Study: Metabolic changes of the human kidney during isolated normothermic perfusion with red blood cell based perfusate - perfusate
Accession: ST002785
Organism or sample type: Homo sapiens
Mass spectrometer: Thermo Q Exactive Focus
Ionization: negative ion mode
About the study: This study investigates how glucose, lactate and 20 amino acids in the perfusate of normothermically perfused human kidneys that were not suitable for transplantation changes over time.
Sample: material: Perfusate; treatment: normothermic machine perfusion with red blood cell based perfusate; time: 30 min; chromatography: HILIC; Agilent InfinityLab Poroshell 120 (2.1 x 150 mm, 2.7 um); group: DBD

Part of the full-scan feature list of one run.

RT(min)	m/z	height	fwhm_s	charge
8.23	287.081	4.5e4	15	-
8.24	75.009	8.5e4	25	-
8.24	116.035	1.2e5	16	-
8.24	160.061	8.9e4	17	-
8.24	125.900	3.5e4	3	-
8.25	367.155	4.3e4	20	-
8.25	242.096	5.5e4	26	-
8.25	119.069	3.8e4	11	-
8.26	229.119	2.1e5	12	1
8.26	332.129	8.5e4	9	-
8.26	328.124	8.3e4	9	-
8.26	231.023	3.7e4	9	-
8.27	292.115	7.0e4	15	-
8.29	368.124	4.9e4	17	-
8.29	308.098	2.5e5	7	1
8.29	374.145	1.6e5	21	-
8.29	315.142	1.5e5	7	-
8.29	210.038	1.5e5	7	-
8.29	376.164	9.2e4	22	1
8.29	279.089	6.8e4	26	-
8.29	313.115	5.4e4	8	-
8.29	372.140	5.4e4	16	-
8.30	279.060	8.3e4	5	-
8.30	227.077	5.6e4	19	-
8.30	213.013	2.1e5	7	-
8.30	185.993	7.2e4	7	-
8.30	306.993	4.0e4	22	-
8.30	311.108	3.8e4	6	-
8.31	369.120	1.7e5	20	1
8.31	415.121	1.2e5	8	1
8.31	183.075	7.8e4	27	-
8.31	150.017	6.2e4	7	-
8.31	299.007	3.5e4	25	-
8.31	129.032	3.5e4	6	-
8.32	315.122	6.1e4	6	1
8.32	227.129	3.7e4	31	-
8.32	228.960	3.3e4	9	-
8.33	119.000	3.5e4	9	-
8.34	370.140	1.1e5	17	-
8.34	280.997	9.0e4	28	-
8.36	284.049	5.9e4	28	-
8.36	119.070	3.8e4	13	-
8.37	285.045	1.9e5	36	-
8.37	316.170	4.8e4	29	-
8.37	105.019	7.6e4	14	-
8.40	326.088	1.9e5	21	-
8.40	127.076	9.1e4	9	-
8.40	215.129	6.8e4	8	-
8.40	215.103	3.2e4	20	-
8.41	141.067	1.8e5	11	-
8.41	284.982	9.5e4	11	1
8.41	372.164	3.9e4	6	-
8.42	367.135	1.5e5	9	1
8.42	270.034	1.0e5	10	-
8.42	365.120	4.9e4	9	-
8.42	267.060	4.6e4	8	-
8.42	261.007	4.1e4	8	-
8.42	147.045	4.1e4	14	-
8.51	191.031	8.1e4	8	-
8.52	144.066	3.9e4	23	-
8.52	279.060	3.6e4	6	-
8.52	209.012	3.5e4	21	-
8.55	125.900	4.0e4	9	-
8.57	173.045	5.7e4	11	-
8.57	115.921	4.7e4	41	-
8.59	105.019	8.1e4	13	-
8.59	119.000	3.5e4	10	-
8.60	138.860	3.9e4	124	-
8.60	132.091	3.3e4	12	-
8.62	105.019	8.1e4	7	-
8.62	223.028	6.8e4	12	-
8.63	123.902	1.0e5	94	-
8.63	140.986	8.1e4	27	-
8.63	212.090	6.8e4	9	-
8.64	187.072	2.4e5	23	1
8.64	356.098	5.4e4	8	-
8.65	131.035	1.0e5	12	-
8.65	250.068	5.3e4	10	-
8.66	226.075	5.1e4	13	-
8.66	207.038	4.3e4	11	-
8.67	472.143	4.5e4	11	-
8.68	140.986	8.0e4	2	-
8.68	196.903	3.3e4	48	-
8.68	187.061	3.5e4	22	-
8.69	125.900	4.2e4	7	-
8.69	213.004	3.3e4	84	-
8.69	195.906	1.3e5	58	-
8.72	96.986	5.7e4	2	-
8.74	186.017	3.2e4	24	-
8.75	96.986	5.1e4	2	-
8.75	180.957	3.5e4	97	-
8.76	116.035	4.4e4	17	-
8.79	140.986	8.1e4	3	-
8.79	96.986	6.0e4	30	-
8.79	223.061	5.3e4	20	-
8.79	192.911	4.7e4	58	-
8.83	411.109	9.0e4	11	-
8.83	306.130	4.8e4	37	-
8.84	136.863	2.8e5	145	-
8.84	125.900	3.3e4	2	-
8.85	134.973	3.2e4	46	-
8.86	201.113	1.1e5	22	-
8.88	137.035	8.0e4	112	-
8.90	214.022	5.0e4	53	-
8.90	119.070	3.3e4	6	-
8.90	125.900	3.5e4	6	-
8.91	119.001	3.4e4	4	-
8.95	314.118	7.6e4	11	-
8.95	171.077	6.7e4	27	-
8.95	310.114	5.7e4	11	-
8.96	176.983	7.9e4	100	-
8.96	213.012	6.2e4	12	-
8.96	243.135	6.2e4	44	-
8.97	140.986	8.6e4	12	-
8.97	119.000	3.7e4	19	-
8.97	191.031	4.7e4	11	-
8.97	167.021	3.2e4	42	-
8.99	227.960	8.1e4	12	-
9.01	173.056	5.9e4	26	-
9.02	140.986	8.6e4	4	-
9.04	98.967	7.5e4	135	-
9.06	150.039	3.9e4	17	-
9.07	154.965	1.6e5	13	-
9.10	339.093	1.6e5	25	-
9.10	140.986	8.6e4	2	-
9.10	431.140	5.9e4	20	-
9.12	140.986	1.0e5	4	-
9.12	245.139	4.0e4	23	-
9.14	434.115	6.7e4	15	-
9.19	140.986	8.9e4	3	-
9.20	292.115	7.8e4	21	-
9.21	834.886	1.2e5	34	-
9.23	119.069	4.0e4	10	-
9.23	399.114	8.8e4	28	-
9.23	119.001	3.6e4	5	-
9.24	402.088	2.2e5	21	-
9.24	375.069	7.1e4	23	1
9.25	140.986	1.0e5	2	-
9.27	96.986	5.0e4	2	-
9.28	209.041	3.3e4	29	-
9.29	326.087	4.4e4	12	-
9.30	141.067	4.4e4	14	-
9.31	126.905	1.3e5	3	-
9.33	140.986	9.4e4	9	-
9.33	96.986	5.3e4	10	-
9.34	114.020	3.8e4	124	-
9.37	270.034	4.6e4	14	-
9.44	140.986	8.9e4	7	-
9.48	467.152	4.2e4	16	-
9.49	332.084	2.1e5	96	1
9.49	96.986	5.5e4	28	-
9.49	198.074	5.5e4	17	-
9.49	262.069	6.1e4	14	-
9.49	265.044	3.7e4	12	-
9.53	126.003	8.9e4	13	-
9.53	117.075	8.2e4	18	-
9.53	411.093	6.0e4	14	-
9.53	206.010	4.6e4	12	-
9.54	140.986	9.3e4	3	-
9.56	310.009	3.4e4	12	-
9.57	129.019	5.8e4	71	-
9.57	105.019	2.3e5	20	-
9.58	135.030	3.8e4	7	-
9.59	229.119	2.2e5	93	-
9.60	105.019	2.5e5	2	-
9.62	140.986	9.5e4	7	-
9.63	187.097	2.8e5	11	-
9.64	91.003	5.3e4	41	-
9.66	135.030	6.4e4	4	-
9.67	105.019	2.9e5	4	-
9.67	196.059	5.4e4	13	-
9.69	135.029	7.9e4	2	-
9.71	160.061	8.0e4	87	-
9.71	142.975	3.3e4	45	-
9.72	140.986	8.2e4	7	-
9.73	135.029	9.4e4	2	-
9.73	220.971	7.2e4	81	-
9.74	171.077	3.9e4	13	-
9.77	346.992	2.4e5	15	1
9.77	232.979	8.0e4	86	-
9.77	101.981	4.9e4	34	-
9.78	154.947	5.0e4	88	-
9.78	135.030	1.2e5	3	-
9.80	213.013	5.9e4	30	-
9.83	143.991	4.8e4	37	-
9.84	173.957	4.3e4	49	-
9.84	118.999	3.8e4	7	-
9.85	130.957	3.6e4	80	-
9.85	140.986	7.4e4	18	-
9.87	135.030	1.9e5	6	-
9.87	157.976	4.6e4	98	-
9.87	208.934	3.8e4	38	-
9.87	332.047	3.5e4	56	-
9.89	116.035	7.0e4	69	-
9.90	181.009	9.4e4	68	-
9.90	158.989	3.8e4	60	-
9.91	223.020	1.6e5	38	-
9.91	143.021	1.2e5	89	-
9.91	123.989	6.7e4	145	-
9.92	224.096	6.1e4	136	-
9.93	428.102	1.5e5	80	-
9.93	450.085	6.0e4	46	-
9.95	140.972	3.5e4	9	-
9.96	145.098	1.4e5	143	-
9.96	189.997	9.9e4	22	-
9.96	144.975	3.7e4	35	-
9.99	187.072	1.6e5	30	-
9.99	217.003	1.5e5	55	1
9.99	236.971	1.4e5	67	-
9.99	204.970	3.4e4	27	-
10.00	119.069	4.6e4	5	-
10.00	141.061	3.5e4	13	-
10.01	149.045	9.5e4	42	-
10.03	119.001	4.5e4	11	-
10.05	201.025	8.2e4	53	-
10.05	222.134	2.1e5	13	-
10.08	235.973	2.4e5	62	-
10.10	119.070	4.0e4	2	-
10.12	225.061	5.1e4	23	-
10.12	326.109	5.6e4	19	-
10.13	243.055	5.3e4	17	-
10.17	278.981	6.0e4	13	-
10.18	144.030	6.0e4	54	-
10.18	283.029	3.6e4	10	-
10.19	140.986	4.5e4	4	-
10.20	158.046	1.5e5	53	-
10.21	171.066	1.7e5	31	-
10.25	172.061	3.3e4	70	-
10.29	122.033	3.7e4	5	-
10.30	154.965	1.7e5	14	-
10.31	127.051	4.1e4	12	-
10.33	96.986	4.7e4	20	-
10.35	298.114	5.7e4	17	-
10.37	201.113	4.6e4	27	-
10.37	157.970	3.5e4	19	-
10.38	130.051	5.6e4	18	-
10.39	404.104	9.4e4	39	1
10.39	143.915	3.7e4	39	-
10.40	122.033	4.1e4	6	-
10.42	170.043	9.1e4	13	-
10.42	370.060	9.4e4	66	-
10.42	132.923	4.3e4	12	-
10.43	115.921	2.0e5	12	-
10.43	368.081	1.7e5	120	-
10.43	304.078	6.7e4	138	-
10.43	308.060	5.7e4	61	-
10.43	308.098	5.0e4	21	-
10.43	364.019	4.8e4	10	-
10.43	375.126	5.1e4	11	-
10.44	200.054	5.1e4	13	-
10.44	244.055	4.5e4	15	-
10.44	187.965	4.0e4	12	-
10.45	203.028	1.7e5	13	-
10.45	151.026	2.0e5	139	-
10.45	119.070	4.9e4	11	-
10.45	194.038	4.6e4	22	-
10.45	184.028	3.7e4	12	-
10.45	175.013	3.4e4	28	-
10.45	90.047	3.2e4	8	-
10.48	119.000	4.9e4	20	-
10.50	304.052	7.3e4	14	-
10.50	292.016	4.7e4	14	-
10.51	173.093	4.4e4	21	-
10.52	186.077	9.9e4	58	-
10.52	122.032	4.1e4	2	-
10.52	158.046	1.2e5	2	1
10.53	147.021	3.3e4	3	-
10.54	119.053	5.5e4	13	-
10.54	122.032	4.2e4	2	-
10.55	301.061	1.0e5	18	1
10.55	271.102	5.4e4	7	-
10.56	215.039	1.3e5	10	-
10.56	182.068	3.6e4	22	-
10.57	119.001	4.1e4	5	-
10.58	152.044	1.2e5	10	-
10.58	439.129	3.3e4	9	-
10.59	283.113	1.2e5	8	-
10.60	158.046	1.2e5	15	-
10.61	417.148	1.6e5	11	1
10.61	212.065	1.1e5	12	-
10.61	122.032	4.6e4	4	-
10.63	217.108	2.6e5	23	-
10.63	119.069	4.8e4	17	-
10.63	96.986	4.1e4	21	-
10.64	143.035	7.3e4	24	-
10.64	100.985	4.1e4	38	-
10.65	287.081	1.6e5	34	-
10.65	615.174	3.8e4	47	-
10.66	157.050	1.5e5	116	1
10.66	555.153	7.4e4	47	-
10.67	152.986	6.3e4	15	-
10.67	122.033	4.2e4	3	-
10.68	187.108	2.6e5	12	-
10.68	230.039	4.0e4	8	-
10.71	166.022	2.6e5	41	-
10.71	201.077	3.9e4	11	-
10.71	214.022	3.2e4	36	-
10.71	231.087	3.2e4	27	-
10.71	235.953	1.5e5	30	-
10.71	328.016	9.4e4	14	-
10.71	353.149	4.9e4	18	-
10.71	250.104	3.2e4	7	-
10.72	416.144	1.0e5	11	-
10.72	219.087	4.3e4	6	-
10.72	229.992	3.3e4	5	-
10.72	173.045	6.6e4	24	-
10.72	189.077	6.4e4	20	-
10.72	233.103	4.5e4	14	-
10.72	202.945	4.4e4	15	-
10.72	237.949	4.1e4	22	-
10.72	284.919	3.8e4	71	-
10.72	217.071	3.5e4	17	-
10.72	201.040	3.2e4	20	-
10.73	148.024	7.2e4	9	-
10.73	331.063	4.1e4	5	-
10.74	161.045	2.1e5	42	-
10.74	203.056	1.2e5	12	-
10.74	191.056	7.6e4	41	-
10.74	389.038	4.1e4	5	-
10.74	249.986	3.5e4	31	-
10.74	159.030	6.6e4	15	-
10.74	112.040	6.0e4	17	-
10.74	142.979	5.5e4	35	-
10.74	157.014	3.5e4	15	-
10.75	98.972	7.9e4	30	-
10.75	187.025	7.0e4	24	-
10.75	123.027	5.5e4	87	-
10.75	292.115	5.4e4	4	-
10.76	281.027	2.9e5	5	1
10.76	218.067	8.5e4	7	-
10.76	263.113	5.7e4	10	-
10.76	203.092	3.8e4	13	-
10.76	200.949	3.3e4	7	-
10.76	189.040	8.3e4	17	-
10.76	413.170	7.1e4	17	-
10.76	244.939	6.5e4	5	-
10.76	247.039	6.3e4	6	-
10.76	299.024	5.3e4	6	-
10.76	184.061	4.2e4	11	-
10.76	202.012	4.1e4	4	-
10.76	307.140	3.2e4	9	-
10.77	190.018	9.5e4	11	-
10.77	240.000	5.4e4	6	-
10.77	175.016	3.6e4	12	-
10.77	249.098	3.5e4	10	-
10.77	175.024	2.1e5	8	1
10.77	161.913	3.3e4	6	-
10.78	122.032	4.2e4	1	-
10.78	189.004	3.8e4	16	-
10.78	99.009	3.7e4	11	-
10.78	201.071	3.3e4	7	-
10.79	196.054	2.1e5	7	1
10.79	205.035	1.9e5	7	1
10.79	461.077	1.7e5	6	1
10.79	202.072	1.3e5	12	-
10.79	420.099	8.3e4	5	-
10.79	205.071	8.0e4	14	-
10.79	551.091	6.3e4	6	-
10.79	341.109	4.7e4	21	-
10.79	460.080	4.2e4	7	-
10.79	202.035	1.8e5	8	1
10.79	191.019	1.6e5	11	-
10.79	138.970	1.6e5	7	-
10.79	182.997	1.5e5	10	-
10.79	168.981	1.5e5	9	-
10.79	238.942	9.3e4	7	-
10.79	497.128	8.6e4	8	-
10.79	543.105	5.0e4	6	-
10.79	355.088	4.2e4	13	-
10.79	227.065	3.2e4	13	-
10.80	561.147	2.8e5	5	1
10.80	139.016	1.8e5	21	-
10.80	560.151	6.9e4	6	-
10.80	161.009	6.6e4	8	-
10.80	176.019	4.7e4	12	-
10.80	294.976	4.2e4	6	-
10.80	207.014	2.1e5	6	1
10.81	146.065	1.6e5	14	-
10.81	194.915	1.2e5	10	-
10.82	127.051	1.9e5	12	-
10.82	553.161	1.3e5	5	1
10.82	453.101	1.2e5	9	-
10.83	432.147	4.5e4	12	-
10.83	737.194	1.2e5	8	1
10.83	385.095	1.0e5	16	-
10.83	401.129	7.4e4	16	-
10.83	533.009	7.3e4	16	1
10.83	361.110	4.4e4	9	-
10.83	455.035	4.0e4	5	-
10.83	107.045	3.5e4	10	-
10.83	113.036	3.4e4	12	-
10.84	391.120	3.4e4	11	-
10.85	531.011	8.4e4	8	-
10.85	158.009	3.6e4	16	-
10.86	406.104	3.6e4	8	-
10.86	379.085	1.6e5	18	-
10.86	533.067	6.5e4	15	-
10.86	140.986	3.6e4	6	-
10.86	86.033	3.4e4	12	-
10.87	122.032	3.2e4	2	-
